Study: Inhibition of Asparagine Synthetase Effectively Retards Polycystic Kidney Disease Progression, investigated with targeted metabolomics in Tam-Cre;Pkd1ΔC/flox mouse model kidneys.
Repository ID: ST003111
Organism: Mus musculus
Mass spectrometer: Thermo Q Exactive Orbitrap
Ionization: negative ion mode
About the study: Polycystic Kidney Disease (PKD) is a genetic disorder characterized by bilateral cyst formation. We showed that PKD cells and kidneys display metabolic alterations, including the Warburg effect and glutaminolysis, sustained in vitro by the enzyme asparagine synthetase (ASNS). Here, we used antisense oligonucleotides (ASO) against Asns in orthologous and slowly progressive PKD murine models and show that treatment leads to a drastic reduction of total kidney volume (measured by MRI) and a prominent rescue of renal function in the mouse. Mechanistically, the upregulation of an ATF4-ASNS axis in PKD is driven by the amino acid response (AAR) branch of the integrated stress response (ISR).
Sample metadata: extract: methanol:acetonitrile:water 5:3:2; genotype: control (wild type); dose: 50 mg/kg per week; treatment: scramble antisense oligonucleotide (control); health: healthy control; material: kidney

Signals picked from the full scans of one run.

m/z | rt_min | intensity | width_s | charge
563.179 | 0.64 | 7.5e5 | 1 | -
397.115 | 0.64 | 7.2e5 | 1 | -
234.976 | 0.64 | 5.4e5 | 3 | -
688.194 | 0.64 | 4.1e5 | 1 | -
261.007 | 0.64 | 3.4e5 | 1 | -
266.088 | 0.64 | 3.1e5 | 1 | -
479.087 | 0.64 | 2.7e5 | 2 | -
244.094 | 0.64 | 2.3e5 | 1 | -
277.033 | 0.64 | 2.2e5 | 2 | -
236.971 | 0.64 | 2.1e5 | 3 | -
113.036 | 0.64 | 1.9e5 | 5 | -
403.149 | 0.64 | 1.9e5 | 2 | -
196.029 | 0.64 | 1.6e5 | 1 | -
147.066 | 0.64 | 1.5e5 | 2 | -
213.017 | 0.64 | 1.3e5 | 2 | -
133.992 | 0.64 | 9.5e4 | 1 | -
549.175 | 0.65 | 5.8e5 | 1 | -
98.025 | 0.65 | 4.9e5 | 4 | -
78.959 | 0.65 | 4.8e5 | 2 | -
721.181 | 0.65 | 4.8e5 | 1 | -
115.051 | 0.65 | 3.7e5 | 11 | -
307.115 | 0.65 | 3.5e5 | 1 | -
131.046 | 0.65 | 3.5e5 | 2 | -
269.088 | 0.65 | 3.5e5 | 2 | -
495.101 | 0.65 | 3.0e5 | 1 | -
385.140 | 0.65 | 2.5e5 | 1 | -
432.129 | 0.65 | 2.4e5 | 1 | -
159.030 | 0.65 | 2.2e5 | 2 | -
221.984 | 0.65 | 2.1e5 | 2 | -
394.112 | 0.65 | 1.9e5 | 2 | -
347.103 | 0.65 | 1.8e5 | 1 | -
407.080 | 0.65 | 1.5e5 | 2 | -
150.890 | 0.65 | 1.4e5 | 4 | -
109.041 | 0.65 | 1.2e5 | 2 | -
274.141 | 0.65 | 1.2e5 | 1 | -
314.101 | 0.65 | 1.2e5 | 1 | -
192.034 | 0.65 | 1.2e5 | 3 | -
686.263 | 0.65 | 1.1e5 | 2 | -
65.015 | 0.65 | 1.1e5 | 3 | -
561.112 | 0.65 | 5.2e5 | 1 | -
888.243 | 0.65 | 5.1e5 | 1 | 1
756.154 | 0.65 | 4.8e5 | 1 | -
299.101 | 0.65 | 4.3e5 | 1 | -
361.138 | 0.65 | 4.3e5 | 2 | -
499.052 | 0.65 | 3.6e5 | 1 | -
816.307 | 0.65 | 3.0e5 | 1 | -
588.231 | 0.65 | 3.0e5 | 1 | -
197.022 | 0.65 | 2.6e5 | 2 | -
321.130 | 0.65 | 2.4e5 | 2 | -
175.061 | 0.65 | 2.1e5 | 1 | -
69.009 | 0.65 | 1.9e5 | 4 | -
830.322 | 0.65 | 1.7e5 | 1 | -
70.913 | 0.65 | 1.6e5 | 1 | -
303.097 | 0.65 | 1.4e5 | 1 | -
379.095 | 0.65 | 1.4e5 | 1 | -
79.029 | 0.65 | 1.3e5 | 1 | -
93.973 | 0.65 | 1.2e5 | 1 | -
323.146 | 0.65 | 1.2e5 | 2 | -
270.076 | 0.65 | 1.1e5 | 1 | -
300.085 | 0.65 | 9.1e4 | 1 | -
250.022 | 0.65 | 7.7e4 | 2 | -
268.104 | 0.66 | 7.0e5 | 2 | -
125.007 | 0.66 | 6.1e5 | 2 | -
526.119 | 0.66 | 6.0e5 | 1 | -
325.125 | 0.66 | 5.6e5 | 2 | 1
375.154 | 0.66 | 4.8e5 | 1 | -
79.957 | 0.66 | 3.9e5 | 2 | -
245.114 | 0.66 | 3.2e5 | 1 | -
125.005 | 0.66 | 2.5e5 | 2 | -
174.077 | 0.66 | 2.4e5 | 2 | -
317.146 | 0.66 | 2.2e5 | 2 | -
818.276 | 0.66 | 2.0e5 | 1 | -
174.088 | 0.66 | 1.7e5 | 1 | -
158.939 | 0.66 | 1.5e5 | 1 | -
284.099 | 0.66 | 1.5e5 | 2 | -
268.086 | 0.66 | 1.3e5 | 1 | -
148.007 | 0.66 | 1.0e5 | 1 | -
95.278 | 0.66 | 9.6e4 | 1 | -
99.045 | 0.66 | 6.2e4 | 2 | -
73.567 | 0.66 | 6.6e5 | 1 | -
71.014 | 0.66 | 6.4e5 | 2 | -
423.030 | 0.66 | 5.9e5 | 1 | -
373.149 | 0.66 | 5.6e5 | 1 | -
116.047 | 0.66 | 5.6e5 | 1 | -
101.024 | 0.66 | 4.8e5 | 2 | -
285.113 | 0.66 | 4.7e5 | 1 | -
410.127 | 0.66 | 3.3e5 | 1 | -
127.051 | 0.66 | 3.1e5 | 2 | -
298.114 | 0.66 | 3.0e5 | 2 | -
318.096 | 0.66 | 2.6e5 | 1 | -
149.046 | 0.66 | 2.6e5 | 2 | -
115.040 | 0.66 | 2.5e5 | 2 | -
288.076 | 0.66 | 2.0e5 | 2 | -
278.981 | 0.66 | 1.7e5 | 1 | -
496.180 | 0.66 | 1.7e5 | 1 | -
131.035 | 0.66 | 1.6e5 | 3 | -
147.959 | 0.66 | 1.5e5 | 6 | -
753.282 | 0.66 | 1.4e5 | 1 | -
173.082 | 0.66 | 6.3e5 | 1 | -
220.119 | 0.66 | 5.6e5 | 1 | -
206.103 | 0.66 | 3.6e5 | 1 | -
143.035 | 0.66 | 2.5e5 | 2 | -
66.010 | 0.66 | 9.9e4 | 2 | -
176.093 | 0.67 | 6.5e5 | 1 | -
466.124 | 0.67 | 4.5e5 | 1 | -
162.077 | 0.67 | 3.6e5 | 1 | -
341.109 | 0.67 | 3.6e5 | 1 | -
68.014 | 0.67 | 3.1e5 | 1 | -
401.130 | 0.67 | 2.1e5 | 1 | -
91.004 | 0.67 | 2.1e5 | 1 | -
151.061 | 0.67 | 1.9e5 | 2 | -
528.107 | 0.67 | 1.7e5 | 1 | -
92.025 | 0.67 | 8.9e4 | 2 | -
95.025 | 0.67 | 8.3e4 | 3 | -
212.065 | 0.67 | 7.2e5 | 1 | -
191.995 | 0.67 | 7.2e5 | 4 | -
198.050 | 0.67 | 7.2e5 | 1 | -
384.104 | 0.67 | 5.9e5 | 2 | -
225.099 | 0.67 | 4.1e5 | 1 | -
72.009 | 0.67 | 2.0e5 | 10 | -
370.088 | 0.67 | 2.0e5 | 2 | -
213.049 | 0.67 | 1.9e5 | 2 | -
202.016 | 0.67 | 9.1e4 | 2 | -
239.115 | 0.68 | 7.1e5 | 1 | -
117.056 | 0.68 | 3.8e5 | 2 | -
155.046 | 0.68 | 3.7e5 | 1 | -
173.093 | 0.68 | 3.5e5 | 1 | -
220.083 | 0.68 | 2.2e5 | 2 | -
87.045 | 0.68 | 1.6e5 | 2 | -
144.012 | 0.68 | 6.9e5 | 1 | -
280.078 | 0.68 | 6.8e5 | 1 | -
303.083 | 0.68 | 6.7e5 | 1 | -
201.113 | 0.68 | 6.7e5 | 1 | -
111.009 | 0.68 | 6.4e5 | 1 | -
252.047 | 0.68 | 6.1e5 | 1 | -
230.047 | 0.68 | 6.0e5 | 1 | -
121.030 | 0.68 | 5.8e5 | 1 | -
325.065 | 0.68 | 5.8e5 | 1 | -
217.034 | 0.68 | 5.3e5 | 1 | -
216.031 | 0.68 | 5.0e5 | 1 | -
142.999 | 0.68 | 4.9e5 | 1 | -
255.012 | 0.68 | 4.7e5 | 1 | -
137.036 | 0.68 | 4.2e5 | 1 | -
222.098 | 0.68 | 4.2e5 | 1 | -
233.030 | 0.68 | 4.1e5 | 1 | -
262.070 | 0.68 | 4.1e5 | 1 | -
216.124 | 0.68 | 3.8e5 | 1 | -
337.015 | 0.68 | 3.5e5 | 1 | -
85.030 | 0.68 | 3.2e5 | 1 | -
129.056 | 0.68 | 3.2e5 | 1 | -
293.115 | 0.68 | 3.0e5 | 1 | -
321.019 | 0.68 | 3.0e5 | 1 | -
163.061 | 0.68 | 3.0e5 | 1 | -
145.014 | 0.68 | 2.8e5 | 1 | -
296.019 | 0.68 | 2.7e5 | 2 | -
187.109 | 0.68 | 2.7e5 | 1 | -
207.012 | 0.68 | 2.6e5 | 1 | -
157.087 | 0.68 | 2.5e5 | 1 | -
131.071 | 0.68 | 2.4e5 | 2 | -
215.092 | 0.68 | 2.3e5 | 1 | -
348.065 | 0.68 | 2.2e5 | 1 | -
323.000 | 0.68 | 2.1e5 | 1 | -
310.052 | 0.68 | 2.1e5 | 1 | -
185.082 | 0.68 | 2.0e5 | 2 | -
171.103 | 0.68 | 1.5e5 | 2 | -
200.055 | 0.68 | 1.5e5 | 2 | -
236.065 | 0.68 | 1.3e5 | 4 | -
186.038 | 0.68 | 1.1e5 | 4 | -
142.012 | 0.68 | 1.1e5 | 4 | -
143.071 | 0.68 | 1.1e5 | 5 | -
294.094 | 0.69 | 5.8e5 | 1 | -
362.081 | 0.69 | 4.9e5 | 1 | -
156.028 | 0.69 | 4.5e5 | 4 | -
444.084 | 0.69 | 4.0e5 | 1 | -
480.123 | 0.69 | 2.9e5 | 2 | -
288.013 | 0.69 | 2.6e5 | 3 | -
406.071 | 0.69 | 2.5e5 | 1 | -
296.052 | 0.69 | 1.2e5 | 3 | -
204.124 | 0.69 | 1.1e5 | 2 | -
399.123 | 0.69 | 1.0e5 | 2 | -
100.934 | 0.69 | 5.0e5 | 2 | -
370.017 | 0.69 | 4.2e5 | 2 | -
130.944 | 0.69 | 4.2e5 | 3 | -
783.026 | 0.69 | 3.9e5 | 1 | -
246.075 | 0.69 | 3.8e5 | 1 | -
508.985 | 0.69 | 3.4e5 | 1 | -
438.004 | 0.69 | 2.5e5 | 2 | -
769.010 | 0.69 | 2.4e5 | 1 | -
672.991 | 0.69 | 2.3e5 | 1 | -
590.989 | 0.69 | 2.3e5 | 1 | -
534.023 | 0.69 | 2.1e5 | 1 | -
562.126 | 0.69 | 2.1e5 | 2 | -
402.037 | 0.69 | 2.1e5 | 2 | -
509.021 | 0.69 | 1.9e5 | 2 | -
232.059 | 0.69 | 1.9e5 | 1 | -
171.027 | 0.69 | 1.7e5 | 2 | -
178.973 | 0.69 | 1.6e5 | 4 | -
273.998 | 0.69 | 1.5e5 | 3 | -
712.117 | 0.69 | 8.5e4 | 1 | -
620.978 | 0.70 | 7.0e5 | 2 | 1
